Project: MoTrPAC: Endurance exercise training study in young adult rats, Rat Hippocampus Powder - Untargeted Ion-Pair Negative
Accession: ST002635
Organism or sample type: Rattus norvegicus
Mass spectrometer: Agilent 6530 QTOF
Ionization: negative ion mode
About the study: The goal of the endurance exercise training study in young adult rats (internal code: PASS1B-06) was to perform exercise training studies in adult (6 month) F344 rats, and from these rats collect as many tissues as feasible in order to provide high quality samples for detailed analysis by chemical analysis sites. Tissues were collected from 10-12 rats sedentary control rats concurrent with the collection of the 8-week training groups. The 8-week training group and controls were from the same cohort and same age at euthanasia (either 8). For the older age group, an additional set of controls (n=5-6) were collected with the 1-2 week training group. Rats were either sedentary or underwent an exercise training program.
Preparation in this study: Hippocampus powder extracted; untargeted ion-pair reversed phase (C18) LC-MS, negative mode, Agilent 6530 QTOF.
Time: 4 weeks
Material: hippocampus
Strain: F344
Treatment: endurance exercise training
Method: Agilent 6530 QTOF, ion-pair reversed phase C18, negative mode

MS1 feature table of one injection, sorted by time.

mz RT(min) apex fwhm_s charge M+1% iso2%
955.024 14.27 1.1e3 10 - - -
1147.000 14.28 2.2e3 18 - - -
1161.008 14.28 2.2e3 23 - - -
1143.008 14.28 2.0e3 14 - - -
1131.010 14.28 2.0e3 12 - - -
1150.023 14.28 2.0e3 24 - - -
953.002 14.28 1.9e3 9 - - -
1108.024 14.28 1.9e3 20 - - -
1082.999 14.28 1.9e3 14 - - -
1196.017 14.28 1.8e3 7 - - -
1085.009 14.28 1.8e3 13 - - -
1075.008 14.28 1.8e3 5 - - -
1163.021 14.28 1.8e3 4 1 100 -
868.028 14.28 1.7e3 7 - - -
1067.007 14.28 1.7e3 17 - - -
990.004 14.28 1.6e3 13 1 90 -
1057.006 14.28 1.5e3 12 - - -
603.350 14.28 1.5e3 5 - - -
542.298 14.28 1.4e3 11 - - -
1008.996 14.28 1.3e3 12 - - -
939.000 14.28 1.1e3 20 - - -
950.005 14.28 1.1e3 15 - - -
471.250 14.30 4.8e3 16 1 46 -
468.273 14.30 2.5e3 13 - - -
1182.031 14.30 2.3e3 18 1 80 -
494.269 14.30 2.3e3 7 - - -
1089.003 14.30 2.3e3 4 - - -
1185.016 14.30 2.2e3 6 - - -
434.278 14.30 2.2e3 5 - - -
598.327 14.30 2.1e3 6 1 46 -
1159.016 14.30 2.0e3 18 - - -
1087.012 14.30 2.0e3 12 - - -
1133.020 14.30 1.7e3 21 - - -
1084.030 14.30 1.7e3 13 - - -
978.008 14.30 1.7e3 24 - - -
1028.022 14.30 1.7e3 17 - - -
1144.038 14.30 1.5e3 7 - - -
1004.004 14.30 1.5e3 10 - - -
984.989 14.30 1.5e3 24 - - -
988.997 14.30 1.2e3 11 - - -
556.272 14.30 1.2e3 8 - - -
964.999 14.30 1.2e3 12 - - -
1192.039 14.32 2.4e3 17 - - -
1152.029 14.32 2.0e3 8 - - -
1135.042 14.32 2.0e3 27 1 92 -
1174.030 14.32 1.9e3 18 - - -
1119.022 14.32 1.8e3 7 - - -
1114.021 14.32 1.8e3 14 - - -
1006.020 14.32 1.7e3 15 - - -
1091.019 14.32 1.6e3 10 - - -
1025.002 14.32 1.4e3 8 - - -
1000.027 14.32 1.4e3 12 - - -
1014.025 14.32 1.3e3 7 - - -
922.011 14.32 1.2e3 20 - - -
941.018 14.32 1.1e3 6 - - -
1122.988 14.33 2.4e3 19 - - -
1130.023 14.33 2.2e3 12 - - -
1094.012 14.33 1.9e3 10 - - -
1032.017 14.33 1.6e3 31 - - -
1042.007 14.33 1.6e3 24 - - -
1000.008 14.33 1.5e3 19 1 76 -
948.012 14.33 1.2e3 29 1 70 -
574.286 14.33 1.1e3 7 - - -
927.008 14.33 1.1e3 12 - - -
1162.028 14.35 2.3e3 13 - - -
1068.020 14.35 2.3e3 26 - - -
1078.017 14.35 2.1e3 13 1 84 -
1106.028 14.35 2.1e3 8 - - -
1144.017 14.35 2.1e3 13 - - -
1156.025 14.35 2.1e3 22 - - -
1138.026 14.35 2.0e3 17 - - -
1198.038 14.35 2.0e3 13 - - -
1195.032 14.35 2.0e3 8 - - -
1180.032 14.35 2.0e3 13 - - -
1082.017 14.35 2.0e3 22 - - -
1168.022 14.35 1.9e3 21 1 95 95
1065.013 14.35 1.9e3 8 - - -
1054.018 14.35 1.9e3 27 1 101 -
1033.013 14.35 1.9e3 18 - - -
1040.015 14.35 1.8e3 13 - - -
1074.028 14.35 1.8e3 10 - - -
1099.008 14.35 1.8e3 20 - - -
1104.035 14.35 1.8e3 8 - - -
1165.017 14.35 1.8e3 13 - - -
1060.018 14.35 1.8e3 6 - - -
1085.027 14.35 1.8e3 15 - - -
1030.022 14.35 1.7e3 7 - - -
1005.003 14.35 1.6e3 9 - - -
1071.017 14.35 1.5e3 5 - - -
976.010 14.35 1.4e3 26 - - -
1014.012 14.35 1.4e3 12 - - -
316.912 14.35 1.3e3 22 - - -
912.003 14.35 1.1e3 20 - - -
925.003 14.35 1.1e3 18 - - -
484.264 14.37 4.2e3 23 - - -
1112.024 14.37 2.1e3 15 - - -
1141.021 14.37 2.1e3 18 - - -
1148.027 14.37 2.0e3 24 1 92 -
1088.036 14.37 2.0e3 16 - - -
1040.034 14.37 2.0e3 11 - - -
1010.027 14.37 2.0e3 7 - - -
1042.023 14.37 1.9e3 6 - - -
1116.026 14.37 1.9e3 29 - - -
1026.016 14.37 1.8e3 5 - - -
1070.032 14.37 1.7e3 6 - - -
1050.016 14.37 1.6e3 27 - - -
1012.009 14.37 1.6e3 13 - - -
1077.016 14.37 1.6e3 9 - - -
1008.028 14.37 1.5e3 5 - - -
975.004 14.37 1.4e3 22 - - -
946.011 14.37 1.2e3 9 - - -
1052.013 14.38 2.1e3 30 - - -
1134.015 14.38 2.1e3 14 - - -
1122.027 14.38 2.0e3 15 - - -
1137.002 14.38 2.0e3 10 - - -
1154.027 14.38 1.9e3 25 - - -
1136.019 14.38 1.8e3 24 - - -
1022.017 14.38 1.8e3 19 - - -
1064.024 14.38 1.8e3 9 - - -
988.003 14.38 1.7e3 8 - - -
750.387 14.38 1.7e3 5 - - -
1095.009 14.38 1.6e3 18 - - -
914.001 14.38 1.5e3 10 - - -
435.090 14.38 1.3e3 5 - - -
926.004 14.38 1.2e3 13 - - -
130.943 14.40 3.3e3 31 - - -
544.264 14.40 2.6e3 13 - - -
1062.016 14.40 2.4e3 11 - - -
1157.019 14.40 1.9e3 23 1 103 -
1058.020 14.40 1.9e3 16 - - -
1168.037 14.40 1.8e3 10 - - -
1163.007 14.40 1.8e3 7 - - -
1046.009 14.40 1.8e3 10 - - -
1086.022 14.40 1.7e3 12 - - -
1036.017 14.40 1.7e3 13 - - -
586.309 14.40 1.5e3 11 - - -
1043.002 14.40 1.5e3 13 - - -
440.149 14.40 1.4e3 5 - - -
892.974 14.40 1.4e3 7 - - -
997.015 14.40 1.4e3 17 - - -
469.276 14.40 1.3e3 8 - - -
964.004 14.40 1.3e3 24 1 81 -
928.006 14.40 1.2e3 23 - - -
1172.046 14.42 2.0e3 11 - - -
1025.031 14.42 1.5e3 7 - - -
946.024 14.42 1.2e3 9 - - -
926.031 14.42 1.2e3 8 - - -
906.014 14.42 1.1e3 6 - - -
806.996 14.43 4.7e3 11 - - -
379.146 14.43 3.4e3 9 - - -
1100.011 14.43 2.1e3 13 - - -
1194.022 14.43 2.1e3 13 - - -
1128.021 14.43 2.0e3 17 - - -
498.280 14.43 1.9e3 12 - - -
1118.019 14.43 1.9e3 11 - - -
1048.014 14.43 1.6e3 15 - - -
469.017 14.43 1.6e3 22 - - -
556.266 14.43 1.5e3 21 - - -
932.018 14.43 1.5e3 12 - - -
970.998 14.43 1.2e3 14 - - -
962.009 14.43 1.2e3 7 - - -
399.311 14.43 1.2e3 15 - - -
722.019 14.45 4.6e3 11 1 31 -
891.974 14.45 4.5e3 7 - - -
1061.923 14.45 3.3e3 12 - - -
1146.898 14.45 3.0e3 11 - - -
787.228 14.45 2.3e3 5 - - -
872.202 14.45 2.3e3 6 - - -
702.252 14.45 2.0e3 5 - - -
1030.008 14.45 1.9e3 22 - - -
1066.013 14.45 1.9e3 25 - - -
1092.017 14.45 1.8e3 24 - - -
617.278 14.45 1.8e3 7 - - -
1074.012 14.45 1.7e3 12 - - -
1042.150 14.45 1.6e3 8 - - -
1024.010 14.45 1.5e3 22 - - -
920.000 14.45 1.2e3 18 - - -
503.367 14.47 3.8e3 6 - - -
1140.020 14.47 2.2e3 31 - - -
1080.017 14.47 2.0e3 22 - - -
1034.013 14.47 1.9e3 28 - - -
1076.025 14.47 1.8e3 13 - - -
112.984 14.47 1.6e3 35 - - -
947.999 14.47 1.1e3 13 - - -
1061.994 14.48 2.2e3 10 - - -
1072.038 14.48 1.7e3 11 - - -
1165.040 14.48 1.4e3 6 - - -
1143.045 14.48 1.4e3 9 - - -
1161.032 14.50 2.0e3 12 - - -
231.942 14.50 1.4e3 6 - - -
1105.035 14.50 1.2e3 7 - - -
1146.108 14.50 1.2e3 7 - - -
1106.019 14.52 2.2e3 14 - - -
1184.033 14.52 2.0e3 20 - - -
574.302 14.52 1.5e3 12 - - -
1176.030 14.52 1.5e3 7 1 99 -
1055.005 14.52 1.5e3 9 - - -
387.016 14.52 1.4e3 23 - - -
944.007 14.52 1.3e3 7 - - -
497.304 14.52 1.3e3 4 - - -
873.014 14.52 1.2e3 7 - - -
1149.028 14.52 1.2e3 11 - - -
1009.010 14.52 1.2e3 11 - - -
389.298 14.53 4.7e3 23 - - -
1166.663 14.53 3.9e3 21 - - -
494.317 14.53 2.5e3 21 - - -
486.864 14.53 2.5e3 11 - - -
1130.019 14.53 2.1e3 6 1 51 76
1070.007 14.53 2.0e3 7 - - -
1166.020 14.53 1.9e3 10 - - -
1117.007 14.53 1.8e3 9 - - -
709.257 14.53 1.6e3 6 - - -
1046.014 14.53 1.6e3 7 - - -
1060.014 14.53 1.5e3 10 - - -
1018.011 14.53 1.3e3 27 1 90 -
965.988 14.53 1.3e3 8 - - -
1040.995 14.53 1.1e3 4 - - -
826.763 14.55 4.7e3 22 - - -
572.297 14.55 4.3e3 23 - - -
983.980 14.55 3.4e3 22 - - -
886.017 14.55 2.8e3 6 - - -
327.188 14.55 2.7e3 7 - - -
1178.026 14.55 2.2e3 23 - - -
388.235 14.55 2.2e3 5 - - -
1180.020 14.55 1.8e3 6 - - -
685.261 14.55 1.8e3 5 - - -
994.020 14.55 1.7e3 18 - - -
667.611 14.55 1.6e3 10 - - -
471.992 14.55 1.5e3 22 3 99 -
731.605 14.55 1.5e3 7 - - -
727.573 14.55 1.4e3 15 1 62 -
1003.998 14.55 1.3e3 6 - - -
992.001 14.55 1.3e3 16 - - -
930.004 14.55 1.2e3 8 - - -
1135.010 14.55 1.2e3 6 - - -
1072.020 14.57 1.9e3 12 - - -
1182.012 14.57 1.8e3 6 - - -
493.324 14.57 1.7e3 14 - - -
632.266 14.57 1.5e3 22 - - -
1036.004 14.57 1.5e3 6 - - -
1084.019 14.57 1.4e3 17 - - -
1001.998 14.57 1.4e3 6 - - -
1176.023 14.57 1.4e3 16 - - -
966.006 14.57 1.2e3 6 - - -
971.001 14.57 1.2e3 6 - - -
553.993 14.57 1.1e3 6 - - -
1160.014 14.58 1.9e3 6 - - -
1174.007 14.58 1.6e3 4 - - -
1144.011 14.58 1.5e3 5 - - -
586.313 14.58 1.5e3 6 - - -
1105.002 14.58 1.4e3 5 - - -
491.305 14.58 1.2e3 10 - - -
988.006 14.58 1.1e3 7 - - -
309.167 14.60 2.6e3 5 - - -
1160.918 14.60 2.5e3 5 - - -
494.284 14.60 2.5e3 6 - - -
730.602 14.60 2.4e3 10 - - -
482.291 14.60 2.2e3 4 - - -
1146.022 14.60 1.9e3 22 - - -
1162.012 14.60 1.6e3 10 1 77 -
1118.026 14.60 1.6e3 17 - - -
545.268 14.60 1.6e3 7 - - -
1064.007 14.60 1.5e3 7 - - -
1096.019 14.60 1.5e3 15 - - -
1028.010 14.60 1.4e3 5 - - -
1014.012 14.60 1.3e3 13 - - -
542.298 14.60 1.3e3 6 - - -
495.309 14.60 1.3e3 18 - - -
961.995 14.60 1.3e3 6 - - -
956.000 14.60 1.2e3 16 - - -
905.992 14.62 4.3e3 6 - - -
730.287 14.62 4.1e3 4 - - -
990.971 14.62 3.9e3 6 - - -
646.311 14.62 2.9e3 5 - - -
481.245 14.62 2.8e3 4 - - -
985.212 14.62 2.8e3 4 - - -
489.354 14.62 2.2e3 11 - - -
573.299 14.62 2.2e3 23 - - -
497.297 14.62 1.7e3 4 - - -
279.156 14.62 1.4e3 4 - - -
573.358 14.62 1.3e3 7 - - -
1062.018 14.63 1.5e3 18 - - -
970.005 14.63 1.1e3 15 - - -
571.319 14.63 1.1e3 15 - - -
475.331 14.63 1.1e3 12 - - -
496.301 14.65 4.9e3 15 - - -
745.471 14.65 3.1e3 8 - - -
1160.039 14.65 1.4e3 6 - - -
556.298 14.65 1.4e3 6 - - -
1030.024 14.65 1.3e3 13 - - -
1016.025 14.65 1.3e3 9 - - -
1106.042 14.65 1.2e3 8 - - -
1192.040 14.65 1.2e3 14 1 83 -
768.448 14.65 1.2e3 4 - - -
958.017 14.65 1.1e3 15 - - -
931.464 14.67 4.4e3 6 1 54 -
297.152 14.67 3.9e3 10 1 26 -
1038.422 14.67 3.8e3 7 1 53 -
815.281 14.67 3.7e3 5 - - -
353.200 14.67 3.6e3 4 - - -
954.449 14.67 3.3e3 6 - - -
475.175 14.67 3.3e3 5 - - -
900.055 14.67 3.0e3 6 - - -
362.189 14.67 2.8e3 4 - - -
570.330 14.67 2.8e3 10 - - -
985.235 14.67 2.4e3 5 1 43 -
1123.402 14.67 2.1e3 6 - - -
374.164 14.67 2.0e3 4 - - -
390.311 14.67 1.9e3 10 - - -
586.326 14.67 1.9e3 10 - - -
493.338 14.67 1.8e3 10 - - -
1180.031 14.67 1.8e3 9 - - -
518.269 14.67 1.8e3 5 - - -
1128.042 14.67 1.7e3 9 - - -
491.322 14.67 1.7e3 12 - - -
560.152 14.67 1.6e3 5 - - -
1044.024 14.67 1.4e3 10 - - -
1132.030 14.67 1.4e3 11 - - -
512.311 14.67 1.4e3 10 - - -
731.307 14.67 1.3e3 6 - - -
1122.042 14.67 1.3e3 9 - - -
1134.032 14.67 1.2e3 10 1 74 -
1036.027 14.67 1.1e3 6 - - -
811.598 14.67 1.1e3 9 - - -
821.033 14.68 4.8e3 5 - - -
397.150 14.68 4.6e3 6 - - -
981.020 14.68 3.3e3 10 1 40 -
900.259 14.68 2.9e3 5 1 40 -
880.445 14.68 2.5e3 6 1 76 -
558.430 14.68 2.0e3 5 - - -
824.556 14.68 1.9e3 5 - - -
1156.042 14.68 1.7e3 6 - - -
506.204 14.68 1.7e3 4 - - -
1155.191 14.68 1.6e3 4 - - -
1184.045 14.68 1.6e3 5 - - -
1164.025 14.68 1.5e3 11 - - -
1104.037 14.68 1.4e3 5 - - -
1058.031 14.68 1.3e3 6 - - -
1148.040 14.68 1.3e3 5 - - -
1150.043 14.68 1.2e3 5 - - -
1170.035 14.68 1.2e3 7 - - -
551.323 14.68 1.2e3 6 - - -
906.011 14.70 4.3e3 6 1 29 -
734.412 14.70 4.0e3 6 1 42 -
902.425 14.70 2.8e3 6 1 52 -
489.364 14.70 2.4e3 10 - - -
924.411 14.70 1.5e3 5 - - -
632.282 14.70 1.5e3 10 - - -
1152.039 14.70 1.4e3 6 1 67 -
1040.033 14.70 1.3e3 10 1 73 -
1196.040 14.70 1.3e3 9 - - -
1009.384 14.70 1.1e3 7 - - -
1028.025 14.70 1.1e3 10 - - -
648.325 14.70 1.1e3 8 - - -
481.258 14.72 5.0e3 6 - - -
728.267 14.72 2.7e3 6 1 37 -
826.786 14.72 2.3e3 10 - - -
656.831 14.72 2.0e3 10 - - -
667.625 14.72 1.8e3 10 - - -
725.228 14.72 1.7e3 7 - - -
597.305 14.72 1.4e3 6 - - -
1162.029 14.72 1.2e3 6 - - -
1174.049 14.72 1.2e3 7 - - -
1102.031 14.72 1.2e3 9 - - -
787.614 14.72 1.2e3 9 - - -
495.300 14.72 1.2e3 5 - - -
988.021 14.72 1.1e3 10 - - -
494.334 14.73 3.2e3 10 - - -
786.270 14.73 3.1e3 8 1 40 -
552.329 14.73 2.5e3 7 - - -
810.601 14.73 2.4e3 10 - - -
441.251 14.73 2.2e3 5 - - -
741.806 14.73 2.2e3 10 - - -
470.261 14.73 2.2e3 8 - - -
397.227 14.73 2.0e3 5 - - -
822.612 14.73 1.7e3 10 1 79 -
668.625 14.73 1.4e3 10 - - -
1120.031 14.73 1.3e3 12 - - -
401.897 14.73 1.3e3 9 - - -
486.876 14.73 1.2e3 10 - - -
485.282 14.73 1.2e3 8 - - -
566.236 14.73 1.2e3 5 - - -
813.241 14.73 1.1e3 5 - - -
1044.173 14.75 4.7e3 9 1 46 -
532.276 14.75 3.9e3 7 - - -
1129.148 14.75 3.7e3 6 1 43 -
783.291 14.75 3.2e3 6 - - -
730.620 14.75 3.1e3 10 1 59 -
327.195 14.75 2.9e3 7 - - -
554.302 14.75 1.7e3 10 - - -
727.643 14.75 1.7e3 10 - - -
1052.436 14.75 1.3e3 5 - - -
1194.045 14.75 1.2e3 10 1 68 -
871.246 14.75 1.2e3 9 - - -
507.270 14.77 4.4e3 5 - - -
1188.557 14.77 2.7e3 5 1 67 -
571.852 14.77 1.7e3 10 - - -
1100.106 14.77 1.5e3 8 - - -
143.990 14.77 1.2e3 18 - - -
472.338 14.77 1.1e3 10 - - -
